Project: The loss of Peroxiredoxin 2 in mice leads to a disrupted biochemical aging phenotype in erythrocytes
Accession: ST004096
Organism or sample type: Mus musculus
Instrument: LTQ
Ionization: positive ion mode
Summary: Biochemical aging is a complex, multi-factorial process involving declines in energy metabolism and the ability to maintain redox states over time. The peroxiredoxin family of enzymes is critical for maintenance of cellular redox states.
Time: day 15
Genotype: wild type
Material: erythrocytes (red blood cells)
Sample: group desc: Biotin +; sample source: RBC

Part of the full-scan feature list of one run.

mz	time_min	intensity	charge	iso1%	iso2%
538.1	5.07	9.4e3	-	-	-
722.4	5.07	7.7e3	-	-	-
410.5	5.08	4.4e4	-	-	-
383.3	5.08	2.8e4	-	-	-
449.6	5.08	2.4e4	-	-	-
859.9	5.08	1.4e4	-	-	-
589.7	5.08	1.3e4	-	-	-
580.2	5.08	9.2e3	-	-	-
535.7	5.08	8.9e3	-	-	-
807.2	5.08	8.5e3	-	-	-
740.1	5.08	8.4e3	-	-	-
448.3	5.08	4.4e4	-	-	-
287.1	5.08	3.6e4	-	-	-
294.2	5.08	2.3e4	-	-	-
577.5	5.08	1.7e4	-	-	-
513.2	5.08	1.7e4	-	-	-
607.3	5.08	1.7e4	-	-	-
380.2	5.08	1.3e4	-	-	-
514.2	5.08	1.2e4	-	-	-
750.4	5.08	8.1e3	-	-	-
533.4	5.09	2.0e4	-	-	-
740.7	5.09	1.5e4	-	-	-
519.3	5.09	1.3e4	-	-	-
741.8	5.09	1.3e4	-	-	-
666.1	5.09	1.0e4	-	-	-
766.3	5.09	9.6e3	-	-	-
854.7	5.09	7.0e4	1	58	-
460.2	5.09	5.6e4	-	-	-
830.3	5.09	4.4e4	-	-	-
586.2	5.09	2.9e4	-	-	-
523.4	5.09	2.9e4	-	-	-
866.7	5.09	2.6e4	-	-	-
502.2	5.09	1.6e4	-	-	-
488.2	5.09	1.4e4	-	-	-
544.2	5.09	1.2e4	-	-	-
545.2	5.09	1.2e4	-	-	-
615.8	5.09	1.1e4	-	-	-
520.9	5.09	9.7e3	-	-	-
813.2	5.10	5.9e4	-	-	-
453.2	5.10	5.3e4	-	-	-
830.6	5.10	4.1e4	-	-	-
558.2	5.10	3.6e4	1	58	-
528.2	5.10	3.4e4	-	-	-
853.9	5.10	3.2e4	-	-	-
563.4	5.10	2.4e4	1	57	-
619.4	5.10	2.2e4	-	-	-
971.2	5.10	2.1e4	-	-	-
524.4	5.10	2.1e4	-	-	-
755.6	5.10	1.8e4	-	-	-
546.3	5.10	1.7e4	-	-	-
829.4	5.10	1.6e4	-	-	-
588.2	5.10	1.6e4	-	-	-
785.5	5.10	1.5e4	-	-	-
527.6	5.10	1.4e4	-	-	-
633.8	5.10	1.3e4	-	-	-
632.6	5.10	1.3e4	-	-	-
880.1	5.10	1.1e4	-	-	-
814.5	5.11	3.3e4	-	-	-
451.2	5.11	1.5e4	-	-	-
570.2	5.11	1.5e4	-	-	-
490.1	5.11	1.4e4	-	-	-
682.0	5.11	1.0e4	-	-	-
774.3	5.11	8.8e3	-	-	-
273.2	5.11	5.4e4	-	-	-
310.1	5.11	4.3e4	-	-	-
424.3	5.11	4.3e4	-	-	-
445.3	5.11	3.6e4	-	-	-
798.6	5.11	2.8e4	-	-	-
405.2	5.11	2.0e4	-	-	-
470.3	5.11	2.0e4	-	-	-
816.4	5.11	1.8e4	-	-	-
525.2	5.11	1.7e4	-	-	-
805.5	5.11	1.7e4	-	-	-
576.3	5.11	1.7e4	-	-	-
462.2	5.11	1.6e4	-	-	-
648.2	5.11	1.6e4	-	-	-
825.9	5.11	1.2e4	-	-	-
796.5	5.11	1.2e4	-	-	-
725.5	5.11	1.2e4	-	-	-
627.4	5.11	9.3e3	-	-	-
399.2	5.12	6.1e4	-	-	-
440.2	5.12	5.7e4	-	-	-
358.5	5.12	5.3e4	-	-	-
459.1	5.12	4.4e4	-	-	-
835.0	5.12	4.3e4	-	-	-
458.1	5.12	3.9e4	-	-	-
312.2	5.12	3.3e4	-	-	-
461.1	5.12	3.1e4	-	-	-
823.3	5.12	2.9e4	1	53	-
704.4	5.12	2.1e4	-	-	-
444.2	5.12	1.9e4	-	-	-
555.2	5.12	1.8e4	-	-	-
504.2	5.12	1.6e4	-	-	-
750.3	5.12	1.5e4	-	-	-
826.7	5.12	1.5e4	-	-	-
838.2	5.12	1.4e4	-	-	-
840.0	5.12	1.3e4	-	-	-
735.5	5.12	1.2e4	-	-	-
723.0	5.12	1.2e4	-	-	-
550.2	5.12	1.2e4	-	-	-
667.0	5.12	8.5e3	-	-	-
435.1	5.13	6.8e4	-	-	-
213.2	5.13	5.1e4	-	-	-
414.3	5.13	3.7e4	-	-	-
353.5	5.13	3.6e4	-	-	-
859.3	5.13	3.3e4	1	82	-
658.2	5.13	2.8e4	1	46	-
336.4	5.13	2.8e4	-	-	-
408.3	5.13	2.1e4	-	-	-
608.2	5.13	2.0e4	-	-	-
406.2	5.13	1.7e4	-	-	-
767.1	5.13	1.4e4	-	-	-
472.2	5.13	1.4e4	-	-	-
571.5	5.13	1.2e4	-	-	-
589.2	5.13	1.1e4	-	-	-
631.1	5.13	1.1e4	-	-	-
388.3	5.13	7.0e4	-	-	-
836.0	5.13	5.1e4	-	-	-
834.6	5.13	4.7e4	-	-	-
660.4	5.13	3.6e4	-	-	-
271.2	5.13	3.6e4	-	-	-
452.3	5.13	2.7e4	-	-	-
373.2	5.13	2.6e4	-	-	-
663.4	5.13	2.3e4	-	-	-
620.4	5.13	2.0e4	-	-	-
664.6	5.13	1.8e4	-	-	-
577.3	5.13	1.5e4	-	-	-
480.1	5.13	1.4e4	-	-	-
592.8	5.13	1.3e4	-	-	-
673.1	5.13	1.2e4	-	-	-
794.5	5.13	1.2e4	-	-	-
590.9	5.13	1.1e4	-	-	-
820.2	5.13	9.6e3	-	-	-
671.3	5.13	7.5e3	-	-	-
272.2	5.14	4.3e4	-	-	-
858.6	5.14	3.9e4	-	-	-
345.2	5.14	3.5e4	-	-	-
307.1	5.14	3.3e4	-	-	-
505.2	5.14	3.2e4	-	-	-
662.0	5.14	3.2e4	-	-	-
657.2	5.14	2.8e4	-	-	-
534.1	5.14	2.7e4	1	46	-
464.2	5.14	2.7e4	-	-	-
679.5	5.14	2.7e4	-	-	-
614.3	5.14	2.5e4	-	-	-
654.2	5.14	2.4e4	-	-	-
853.5	5.14	2.4e4	-	-	-
776.6	5.14	2.3e4	-	-	-
509.7	5.14	2.3e4	-	-	-
379.3	5.14	1.9e4	-	-	-
539.3	5.14	1.8e4	-	-	-
538.4	5.14	1.6e4	-	-	-
496.2	5.14	1.2e4	-	-	-
769.1	5.14	1.2e4	-	-	-
495.2	5.14	1.1e4	-	-	-
306.1	5.15	5.9e4	-	-	-
258.1	5.15	5.1e4	-	-	-
835.2	5.15	3.6e4	-	-	-
748.3	5.15	3.5e4	1	54	-
221.1	5.15	2.9e4	-	-	-
296.2	5.15	2.2e4	-	-	-
467.2	5.15	1.9e4	-	-	-
760.4	5.15	1.9e4	-	-	-
656.9	5.15	1.9e4	-	-	-
703.3	5.15	1.8e4	-	-	-
652.7	5.15	1.8e4	-	-	-
531.2	5.15	1.4e4	-	-	-
635.4	5.15	1.2e4	-	-	-
463.4	5.15	1.2e4	-	-	-
141.2	5.15	1.2e4	-	-	-
409.2	5.15	6.9e4	-	-	-
477.9	5.15	4.8e4	-	-	-
403.3	5.15	4.7e4	-	-	-
672.4	5.15	3.5e4	-	-	-
450.1	5.15	3.2e4	-	-	-
479.0	5.15	2.6e4	-	-	-
238.2	5.15	2.6e4	-	-	-
526.4	5.15	2.5e4	-	-	-
791.7	5.15	1.8e4	-	-	-
340.3	5.15	1.8e4	-	-	-
604.3	5.15	1.5e4	-	-	-
829.7	5.15	1.5e4	-	-	-
319.3	5.16	7.1e4	-	-	-
292.1	5.16	6.4e4	-	-	-
412.2	5.16	6.2e4	-	-	-
243.2	5.16	5.9e4	-	-	-
320.2	5.16	5.1e4	-	-	-
537.2	5.16	4.9e4	-	-	-
695.6	5.16	4.7e4	1	51	-
616.4	5.16	4.5e4	1	32	-
536.5	5.16	4.0e4	-	-	-
275.2	5.16	3.8e4	-	-	-
364.1	5.16	3.3e4	-	-	-
257.2	5.16	3.0e4	-	-	-
719.2	5.16	2.1e4	-	-	-
490.3	5.16	2.0e4	-	-	-
530.1	5.16	1.9e4	-	-	-
963.6	5.16	1.8e4	-	-	-
756.3	5.16	1.6e4	-	-	-
465.1	5.16	1.5e4	-	-	-
674.4	5.16	1.5e4	-	-	-
730.0	5.16	1.3e4	-	-	-
570.6	5.16	9.9e3	-	-	-
468.4	5.17	5.2e4	-	-	-
270.0	5.17	4.8e4	-	-	-
811.5	5.17	4.2e4	-	-	-
287.3	5.17	3.6e4	-	-	-
677.8	5.17	3.4e4	-	-	-
469.5	5.17	3.4e4	-	-	-
314.2	5.17	2.9e4	-	-	-
771.4	5.17	2.1e4	-	-	-
718.2	5.17	2.0e4	-	-	-
520.4	5.17	2.0e4	1	54	-
621.4	5.17	1.8e4	-	-	-
504.4	5.17	2.2e4	-	-	-
609.3	5.17	2.0e4	-	-	-
540.1	5.17	1.7e4	-	-	-
773.3	5.17	1.4e4	-	-	-
651.6	5.17	8.4e3	-	-	-
794.2	5.18	6.9e4	1	66	-
472.3	5.18	6.9e4	1	31	-
477.4	5.18	6.6e4	-	-	-
784.6	5.18	6.1e4	-	-	-
350.3	5.18	4.8e4	-	-	-
478.3	5.18	3.6e4	-	-	-
581.4	5.18	1.5e4	-	-	-
508.2	5.18	1.2e4	-	-	-
888.9	5.18	9.1e3	-	-	-
207.1	5.18	4.6e4	-	-	-
332.3	5.18	3.8e4	-	-	-
754.3	5.18	3.3e4	1	61	-
127.2	5.18	2.0e4	-	-	-
624.4	5.18	1.9e4	-	-	-
692.3	5.18	1.5e4	-	-	-
466.2	5.19	5.5e4	-	-	-
856.1	5.19	3.6e4	-	-	-
454.8	5.19	3.5e4	-	-	-
486.3	5.19	2.1e4	-	-	-
915.3	5.19	1.6e4	-	-	-
374.3	5.20	5.3e4	-	-	-
489.3	5.20	5.2e4	-	-	-
645.0	5.20	5.1e4	-	-	-
465.1	5.20	4.6e4	-	-	-
380.0	5.20	4.2e4	-	-	-
459.3	5.20	4.2e4	-	-	-
255.3	5.20	4.1e4	-	-	-
274.1	5.20	3.5e4	-	-	-
465.8	5.20	3.3e4	-	-	-
676.3	5.20	3.2e4	-	-	-
491.4	5.20	3.0e4	-	-	-
333.3	5.20	2.7e4	-	-	-
742.4	5.20	2.4e4	-	-	-
643.1	5.20	2.2e4	-	-	-
678.4	5.20	2.1e4	-	-	-
872.4	5.20	1.8e4	-	-	-
786.4	5.20	1.8e4	-	-	-
828.6	5.20	1.6e4	-	-	-
517.3	5.20	1.5e4	-	-	-
740.0	5.20	7.1e4	-	-	-
321.3	5.20	7.0e4	-	-	-
340.1	5.20	6.0e4	-	-	-
344.3	5.20	5.8e4	-	-	-
210.2	5.20	4.2e4	-	-	-
658.3	5.20	3.4e4	-	-	-
463.8	5.20	3.2e4	-	-	-
835.6	5.20	3.1e4	-	-	-
716.3	5.20	2.9e4	1	58	-
561.5	5.20	2.8e4	-	-	-
638.0	5.20	2.6e4	-	-	-
798.0	5.20	2.3e4	-	-	-
467.6	5.20	2.1e4	-	-	-
705.3	5.20	1.7e4	-	-	-
664.8	5.20	1.4e4	-	-	-
740.2	5.21	6.2e4	-	-	-
114.2	5.21	3.0e4	-	-	-
497.4	5.21	3.0e4	-	-	-
800.4	5.21	2.7e4	1	64	-
164.2	5.21	2.4e4	-	-	-
725.0	5.21	2.3e4	-	-	-
818.3	5.21	1.4e4	-	-	-
193.2	5.21	1.3e4	-	-	-
173.1	5.22	4.9e4	-	-	-
235.2	5.22	4.6e4	-	-	-
195.1	5.22	3.6e4	-	-	-
281.2	5.22	3.5e4	-	-	-
780.3	5.22	3.3e4	-	-	-
773.7	5.22	2.2e4	-	-	-
620.4	5.22	1.6e4	-	-	-
573.8	5.22	1.6e4	-	-	-
728.9	5.22	1.4e4	-	-	-
294.2	5.22	1.4e4	-	-	-
636.4	5.22	1.0e4	-	-	-
813.2	5.22	3.9e4	-	-	-
236.2	5.22	2.9e4	-	-	-
679.6	5.22	2.3e4	-	-	-
799.5	5.22	2.3e4	-	-	-
827.4	5.22	2.2e4	-	-	-
237.2	5.22	2.2e4	-	-	-
680.5	5.22	1.7e4	-	-	-
606.4	5.22	1.7e4	-	-	-
743.4	5.22	1.7e4	-	-	-
535.6	5.22	1.2e4	-	-	-
143.2	5.22	1.2e4	-	-	-
849.4	5.22	1.1e4	-	-	-
690.3	5.22	1.1e4	-	-	-
259.2	5.23	5.8e4	-	-	-
440.3	5.23	4.6e4	-	-	-
674.4	5.23	3.2e4	-	-	-
809.7	5.23	2.9e4	-	-	-
291.4	5.23	2.8e4	-	-	-
552.1	5.23	2.5e4	-	-	-
963.5	5.23	1.7e4	-	-	-
698.2	5.23	1.5e4	-	-	-
501.2	5.23	1.2e4	-	-	-
363.2	5.24	5.0e4	-	-	-
211.2	5.24	3.3e4	-	-	-
763.4	5.24	2.5e4	-	-	-
350.2	5.24	2.5e4	-	-	-
304.3	5.24	2.5e4	-	-	-
551.1	5.24	2.3e4	-	-	-
653.1	5.24	1.9e4	-	-	-
684.5	5.24	1.9e4	-	-	-
358.2	5.24	6.8e4	-	-	-
715.7	5.24	4.5e4	-	-	-
265.3	5.24	4.5e4	-	-	-
242.3	5.24	4.3e4	-	-	-
806.2	5.24	3.5e4	-	-	-
263.2	5.24	3.2e4	-	-	-
186.2	5.24	3.0e4	-	-	-
785.5	5.24	2.8e4	-	-	-
779.5	5.24	2.6e4	-	-	-
783.5	5.24	2.4e4	-	-	-
787.6	5.24	2.4e4	-	-	-
550.6	5.24	2.3e4	-	-	-
183.2	5.24	2.2e4	-	-	-
494.2	5.24	2.0e4	-	-	-
495.3	5.24	2.0e4	-	-	-
601.4	5.24	1.9e4	-	-	-
709.4	5.24	1.7e4	-	-	-
556.2	5.24	1.7e4	-	-	-
188.1	5.24	1.6e4	-	-	-
568.2	5.24	1.5e4	-	-	-
744.5	5.24	1.4e4	-	-	-
189.2	5.24	1.3e4	-	-	-
137.1	5.24	1.2e4	-	-	-
461.4	5.24	1.2e4	-	-	-
365.2	5.25	7.0e4	-	-	-
546.0	5.25	5.0e4	-	-	-
407.7	5.25	4.7e4	-	-	-
810.6	5.25	4.0e4	-	-	-
838.4	5.25	3.8e4	1	69	-
804.8	5.25	3.6e4	-	-	-
758.4	5.25	2.9e4	-	-	-
548.4	5.25	2.8e4	-	-	-
782.5	5.25	2.7e4	-	-	-
831.2	5.25	2.3e4	-	-	-
686.7	5.25	1.9e4	-	-	-
312.2	5.25	1.9e4	-	-	-
530.3	5.25	1.8e4	-	-	-
823.3	5.25	1.7e4	-	-	-
656.4	5.25	1.6e4	-	-	-
113.2	5.25	1.1e4	-	-	-
334.2	5.26	4.6e4	-	-	-
589.9	5.26	3.8e4	-	-	-
702.2	5.26	3.7e4	-	-	-
333.1	5.26	3.3e4	-	-	-
784.2	5.26	2.5e4	-	-	-
208.2	5.26	2.5e4	-	-	-
788.4	5.26	2.4e4	-	-	-
600.3	5.26	2.0e4	-	-	-
778.6	5.26	1.9e4	-	-	-
540.2	5.26	1.8e4	-	-	-
523.5	5.26	1.5e4	-	-	-
811.5	5.26	6.6e4	-	-	-
213.2	5.26	5.9e4	-	-	-
437.9	5.26	5.8e4	-	-	-
276.0	5.26	5.7e4	-	-	-
255.2	5.26	4.3e4	-	-	-
214.2	5.26	1.9e4	-	-	-
848.7	5.26	1.8e4	-	-	-
691.8	5.26	1.6e4	-	-	-
673.3	5.26	1.6e4	-	-	-
131.2	5.26	1.4e4	-	-	-
844.3	5.26	1.4e4	-	-	-
115.2	5.26	1.0e4	-	-	-
404.3	5.27	3.5e4	-	-	-
807.5	5.27	2.7e4	-	-	-
287.2	5.27	2.4e4	-	-	-
718.5	5.27	2.2e4	-	-	-
187.2	5.27	2.1e4	-	-	-
840.9	5.27	2.0e4	-	-	-
797.5	5.27	1.9e4	-	-	-
177.1	5.27	1.8e4	-	-	-
264.1	5.27	1.8e4	-	-	-
532.1	5.27	1.4e4	-	-	-
621.7	5.27	1.3e4	-	-	-
756.8	5.28	6.8e4	-	-	-
750.3	5.28	5.7e4	-	-	-
751.3	5.28	5.3e4	-	-	-
481.3	5.28	3.8e4	-	-	-
